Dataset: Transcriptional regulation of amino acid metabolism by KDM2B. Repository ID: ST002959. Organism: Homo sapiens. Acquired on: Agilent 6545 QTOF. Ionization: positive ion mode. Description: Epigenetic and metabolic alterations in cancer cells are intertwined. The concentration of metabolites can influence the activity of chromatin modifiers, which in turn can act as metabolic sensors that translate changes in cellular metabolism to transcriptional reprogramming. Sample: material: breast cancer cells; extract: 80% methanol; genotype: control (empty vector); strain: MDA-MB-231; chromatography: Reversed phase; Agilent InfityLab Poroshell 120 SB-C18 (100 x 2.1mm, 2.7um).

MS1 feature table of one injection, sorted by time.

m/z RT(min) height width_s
310.914 19.13 2.1e5 42
295.927 19.14 2.7e5 38
145.169 19.21 2.3e5 35
125.039 19.24 4.5e5 75
123.055 19.26 1.2e6 241
153.033 19.28 2.8e5 54
232.180 19.31 8.2e5 35
182.023 19.33 1.1e6 33
182.984 19.34 1.5e5 249
119.987 19.40 2.7e5 72
130.987 19.40 2.6e5 88
309.906 19.40 2.2e5 55
294.919 19.45 8.2e5 48
145.989 19.45 2.4e5 145
465.375 19.45 1.5e5 69
606.918 19.47 1.5e5 66
181.028 19.49 3.5e5 32
187.970 19.49 1.8e5 59
185.973 19.52 5.0e5 70
149.997 19.53 3.8e5 56
194.007 19.55 6.4e5 68
205.002 19.55 4.3e5 113
197.005 19.59 3.3e5 38
171.033 19.61 4.8e5 51
172.032 19.70 4.3e5 67
308.898 19.81 2.8e5 85
114.055 19.81 2.4e5 17
131.950 19.83 1.6e5 6
280.903 19.88 2.2e5 88
271.908 19.89 1.5e5 78
131.961 19.90 2.0e5 8
161.981 19.95 6.3e5 150
168.007 19.96 3.2e5 57
131.950 19.98 2.1e5 47
179.991 20.08 1.7e5 115
114.091 20.09 2.5e5 26
91.039 20.28 2.0e5 50
145.049 20.50 4.2e5 546
114.055 20.51 2.5e5 11
127.979 20.61 2.4e5 6
184.985 21.18 3.2e5 242
136.021 21.52 3.3e5 11
100.112 21.53 4.3e5 8
436.431 21.61 2.9e5 242
172.976 22.43 9.0e5 12
172.976 22.93 8.3e5 6
148.976 23.58 2.2e5 8
136.989 24.18 3.5e5 38
149.012 24.34 2.3e5 22
148.976 24.35 2.1e5 21
149.012 24.66 2.2e5 9
136.989 24.73 3.5e5 10
149.012 24.86 2.2e5 16
148.976 24.92 2.1e5 8
136.989 24.96 3.2e5 9
136.953 25.21 3.3e5 5
136.989 25.37 3.4e5 25
149.012 25.46 2.3e5 13
136.953 25.54 3.3e5 9
148.976 25.69 2.1e5 7
148.976 25.91 2.1e5 19
136.989 25.92 3.3e5 15
136.953 26.03 3.3e5 25
149.012 26.43 2.3e5 33
148.976 26.45 2.0e5 8
136.989 26.57 3.2e5 29
148.976 26.60 2.0e5 7
144.997 26.86 2.2e5 5
149.012 26.90 2.2e5 9
136.953 27.04 3.4e5 28
136.989 27.08 3.3e5 13
148.976 27.24 2.2e5 50
136.953 27.29 3.4e5 51
148.976 27.66 2.0e5 6
149.012 27.73 2.2e5 7
136.989 28.06 3.0e5 8
148.976 28.06 2.2e5 52
136.953 28.25 3.2e5 12
145.049 28.41 2.3e5 7
144.997 28.54 2.2e5 14
136.953 28.64 3.2e5 24
136.989 28.89 3.0e5 7
136.953 28.93 3.3e5 42
145.049 28.97 2.3e5 25
144.997 29.32 2.2e5 19
148.976 29.67 2.2e5 62
148.976 29.81 2.3e5 7
